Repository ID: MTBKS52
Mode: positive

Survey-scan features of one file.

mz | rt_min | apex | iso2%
674.669 | 16.65 | 9.3e1 | -
569.585 | 16.65 | 7.7e1 | -
563.527 | 16.65 | 7.5e1 | -
508.503 | 16.65 | 7.4e1 | -
470.467 | 16.65 | 3.4e1 | -
664.675 | 16.66 | 1.1e2 | -
591.565 | 16.66 | 9.4e1 | -
362.936 | 16.66 | 6.3e1 | -
146.982 | 16.67 | 4.9e1 | -
469.930 | 16.67 | 4.3e1 | -
619.417 | 16.67 | 2.5e1 | -
607.592 | 16.68 | 1.1e2 | -
783.619 | 16.68 | 7.4e1 | -
443.338 | 16.68 | 5.3e1 | -
558.487 | 16.68 | 4.4e1 | -
158.972 | 16.69 | 1.1e2 | -
614.576 | 16.69 | 9.5e1 | -
603.562 | 16.69 | 9.5e1 | -
663.666 | 16.70 | 9.4e1 | -
549.517 | 16.70 | 7.0e1 | -
487.380 | 16.70 | 4.7e1 | -
492.456 | 16.70 | 4.6e1 | -
638.655 | 16.71 | 1.2e2 | -
534.506 | 16.71 | 9.1e1 | -
575.537 | 16.71 | 5.8e1 | -
548.511 | 16.72 | 1.1e2 | -
559.506 | 16.72 | 5.3e1 | -
599.505 | 16.72 | 4.7e1 | -
652.676 | 16.73 | 1.1e2 | -
671.602 | 16.73 | 4.1e1 | -
621.616 | 16.73 | 1.2e2 | -
633.617 | 16.73 | 9.3e1 | -
537.517 | 16.73 | 6.4e1 | -
338.348 | 16.73 | 2.6e1 | -
581.579 | 16.74 | 1.1e2 | -
700.686 | 16.74 | 7.7e1 | -
834.759 | 16.74 | 2.5e1 | -
147.945 | 16.74 | 2.1e1 | -
662.669 | 16.75 | 1.1e2 | -
684.664 | 16.75 | 6.2e1 | -
466.455 | 16.75 | 4.0e1 | -
464.437 | 16.75 | 2.9e1 | -
605.595 | 16.76 | 1.1e2 | -
542.532 | 16.76 | 4.9e1 | -
129.993 | 16.76 | 4.5e1 | -
566.870 | 16.76 | 4.2e1 | -
690.704 | 16.77 | 1.0e2 | -
533.492 | 16.77 | 5.1e1 | -
484.474 | 16.77 | 4.8e1 | -
747.769 | 16.77 | 2.6e1 | -
546.500 | 16.78 | 8.4e1 | -
642.596 | 16.79 | 9.8e1 | -
551.545 | 16.79 | 8.1e1 | -
494.478 | 16.79 | 6.2e1 | -
730.728 | 16.79 | 6.0e1 | -
643.586 | 16.79 | 5.8e1 | -
399.306 | 16.79 | 4.9e1 | -
678.691 | 16.79 | 1.1e2 | -
496.496 | 16.79 | 7.6e1 | -
721.736 | 16.79 | 3.8e1 | -
414.285 | 16.80 | 8.8e1 | -
560.525 | 16.83 | 1.2e2 | -
430.926 | 16.83 | 1.2e2 | -
534.515 | 16.83 | 1.1e2 | -
510.510 | 16.83 | 1.1e2 | -
583.595 | 16.83 | 1.0e2 | -
565.560 | 16.83 | 1.0e2 | -
355.288 | 16.83 | 3.8e1 | -
607.609 | 16.84 | 1.1e2 | -
628.586 | 16.84 | 9.3e1 | -
742.738 | 16.84 | 3.6e1 | -
507.452 | 16.84 | 3.5e1 | -
597.631 | 16.85 | 7.5e1 | -
682.652 | 16.85 | 5.8e1 | -
551.552 | 16.86 | 8.8e1 | -
707.725 | 16.86 | 5.5e1 | -
129.993 | 16.86 | 3.9e1 | -
511.493 | 16.87 | 5.6e1 | -
486.506 | 16.87 | 2.4e1 | -
394.316 | 16.88 | 1.1e2 | -
688.670 | 16.88 | 1.0e2 | -
672.652 | 16.88 | 1.0e2 | -
512.525 | 16.88 | 9.4e1 | -
586.545 | 16.88 | 8.8e1 | -
657.621 | 16.89 | 7.4e1 | -
770.862 | 16.89 | 5.2e1 | -
762.756 | 16.89 | 2.8e1 | -
600.552 | 16.89 | 9.2e1 | -
652.695 | 16.89 | 7.4e1 | -
494.475 | 16.89 | 6.0e1 | -
544.493 | 16.89 | 5.9e1 | -
611.492 | 16.89 | 2.5e1 | -
546.509 | 16.90 | 8.7e1 | -
629.577 | 16.90 | 7.5e1 | -
656.623 | 16.91 | 9.2e1 | -
549.523 | 16.91 | 7.6e1 | -
730.722 | 16.91 | 5.4e1 | -
478.444 | 16.91 | 3.6e1 | -
504.459 | 16.91 | 3.4e1 | -
533.474 | 16.93 | 5.0e1 | -
528.544 | 16.93 | 4.9e1 | -
671.648 | 16.93 | 4.4e1 | -
490.446 | 16.94 | 4.1e1 | -
768.709 | 16.94 | 2.6e1 | -
678.693 | 16.95 | 1.1e2 | -
522.518 | 16.95 | 1.1e2 | -
631.608 | 16.95 | 1.0e2 | -
537.524 | 16.95 | 7.9e1 | -
585.514 | 16.95 | 6.4e1 | -
466.447 | 16.95 | 4.0e1 | -
673.716 | 16.95 | 2.9e1 | -
674.662 | 16.95 | 1.2e2 | -
623.611 | 16.95 | 1.2e2 | -
362.938 | 16.95 | 1.0e2 | -
677.659 | 16.95 | 6.6e1 | -
511.504 | 16.95 | 5.1e1 | -
771.734 | 16.95 | 2.4e1 | -
572.535 | 16.96 | 7.6e1 | -
518.493 | 16.96 | 6.2e1 | -
527.525 | 16.97 | 5.2e1 | -
489.406 | 16.97 | 2.9e1 | -
406.330 | 16.98 | 9.7e1 | -
129.992 | 16.98 | 5.2e1 | -
266.177 | 16.99 | 1.1e2 | -
321.317 | 17.00 | 5.7e1 | -
517.430 | 17.00 | 3.3e1 | -
629.552 | 17.01 | 6.6e1 | -
508.494 | 17.02 | 9.0e1 | -
549.521 | 17.02 | 8.5e1 | -
670.644 | 17.04 | 9.8e1 | -
639.632 | 17.05 | 8.9e1 | -
535.503 | 17.05 | 7.7e1 | -
480.463 | 17.05 | 7.1e1 | -
673.641 | 17.05 | 6.9e1 | -
671.631 | 17.05 | 6.1e1 | -
146.988 | 17.05 | 3.9e1 | -
633.619 | 17.06 | 1.2e2 | -
520.496 | 17.06 | 1.0e2 | -
586.545 | 17.06 | 9.1e1 | -
693.715 | 17.06 | 7.7e1 | -
492.467 | 17.06 | 5.0e1 | -
504.437 | 17.06 | 4.4e1 | -
732.732 | 17.06 | 7.5e1 | -
313.262 | 17.06 | 1.9e1 | -
702.684 | 17.07 | 9.2e1 | -
558.501 | 17.07 | 8.2e1 | -
687.645 | 17.07 | 8.1e1 | -
802.828 | 17.07 | 4.5e1 | -
471.353 | 17.07 | 3.2e1 | -
502.425 | 17.07 | 2.9e1 | -
668.641 | 17.08 | 1.0e2 | -
634.890 | 17.08 | 9.7e1 | -
569.579 | 17.08 | 9.3e1 | -
601.564 | 17.08 | 7.7e1 | -
692.703 | 17.09 | 1.2e2 | -
553.554 | 17.09 | 1.1e2 | -
563.532 | 17.09 | 9.9e1 | -
443.336 | 17.09 | 7.7e1 | -
525.524 | 17.09 | 7.5e1 | -
129.993 | 17.09 | 5.0e1 | -
553.542 | 17.10 | 1.1e2 | -
754.736 | 17.10 | 4.8e1 | -
476.421 | 17.10 | 3.8e1 | -
565.558 | 17.11 | 1.2e2 | -
399.309 | 17.11 | 7.9e1 | -
591.568 | 17.11 | 1.2e2 | -
672.652 | 17.11 | 1.2e2 | -
673.634 | 17.11 | 7.9e1 | -
492.461 | 17.11 | 6.2e1 | -
701.419 | 17.12 | 1.1e2 | -
614.574 | 17.12 | 1.0e2 | -
657.618 | 17.12 | 7.8e1 | -
144.988 | 17.14 | 1.0e2 | -
472.489 | 17.14 | 2.9e1 | -
103.961 | 17.14 | 2.6e1 | -
699.661 | 17.15 | 6.5e1 | -
422.337 | 17.15 | 4.1e1 | -
769.721 | 17.16 | 3.3e1 | -
659.632 | 17.17 | 9.8e1 | -
480.469 | 17.17 | 5.2e1 | -
600.557 | 17.17 | 1.2e2 | -
362.930 | 17.17 | 1.2e2 | -
549.528 | 17.17 | 9.5e1 | -
702.892 | 17.17 | 8.8e1 | -
506.471 | 17.17 | 8.5e1 | -
712.683 | 17.17 | 6.5e1 | -
656.627 | 17.18 | 1.1e2 | -
532.484 | 17.18 | 1.1e2 | -
720.723 | 17.18 | 9.9e1 | -
629.580 | 17.18 | 8.9e1 | -
559.506 | 17.18 | 8.2e1 | -
586.542 | 17.19 | 1.1e2 | -
713.673 | 17.19 | 5.0e1 | -
496.496 | 17.20 | 9.9e1 | -
838.848 | 17.20 | 7.3e1 | -
680.695 | 17.21 | 1.2e2 | -
422.346 | 17.21 | 9.6e1 | -
677.682 | 17.21 | 9.4e1 | -
523.505 | 17.21 | 7.6e1 | -
634.893 | 17.22 | 1.2e2 | -
